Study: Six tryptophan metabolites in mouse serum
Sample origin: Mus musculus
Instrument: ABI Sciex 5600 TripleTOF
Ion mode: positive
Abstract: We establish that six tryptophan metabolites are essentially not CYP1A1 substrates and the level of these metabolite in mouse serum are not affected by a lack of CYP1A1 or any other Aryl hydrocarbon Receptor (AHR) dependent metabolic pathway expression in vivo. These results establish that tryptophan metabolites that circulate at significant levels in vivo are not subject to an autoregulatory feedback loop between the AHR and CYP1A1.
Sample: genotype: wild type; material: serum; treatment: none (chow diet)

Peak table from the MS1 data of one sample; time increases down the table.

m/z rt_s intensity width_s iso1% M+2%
309.127 1075 7.6e2 21 - -
738.540 1078 1.9e3 39 - -
604.533 1078 1.5e3 21 - -
840.582 1078 1.5e3 18 - -
627.530 1078 1.4e3 57 50 -
839.211 1078 1.1e3 16 - -
941.167 1078 7.1e2 28 - -
509.380 1080 1.7e3 60 - -
628.425 1080 1.0e3 31 - -
250.176 1080 9.2e2 21 - -
766.533 1080 8.1e2 36 - -
368.187 1080 6.9e2 21 - -
363.160 1080 6.6e2 10 - -
561.484 1083 2.1e3 16 - -
718.565 1083 2.1e3 36 - -
780.071 1083 2.1e3 34 - -
872.558 1083 1.6e3 83 - -
341.159 1083 1.6e3 10 - -
744.545 1083 1.6e3 34 - -
766.568 1083 1.4e3 54 - -
714.502 1083 1.4e3 67 - -
211.168 1083 1.4e3 10 - -
827.593 1083 1.4e3 47 - -
225.183 1083 1.4e3 10 - -
773.579 1083 1.2e3 52 - -
319.193 1083 1.0e3 13 - -
813.622 1083 1.0e3 54 - -
844.530 1083 1.0e3 54 - -
374.932 1083 1.0e3 26 - -
721.575 1083 8.4e2 23 - -
603.524 1083 8.1e2 26 - -
879.565 1083 7.8e2 13 - -
791.685 1085 1.9e3 62 - -
866.579 1085 1.9e3 39 - -
551.500 1085 1.7e3 28 - -
507.365 1085 1.6e3 18 - -
782.184 1085 1.5e3 117 - -
853.553 1085 1.4e3 21 - -
387.181 1085 1.4e3 13 - -
761.579 1085 1.4e3 67 71 -
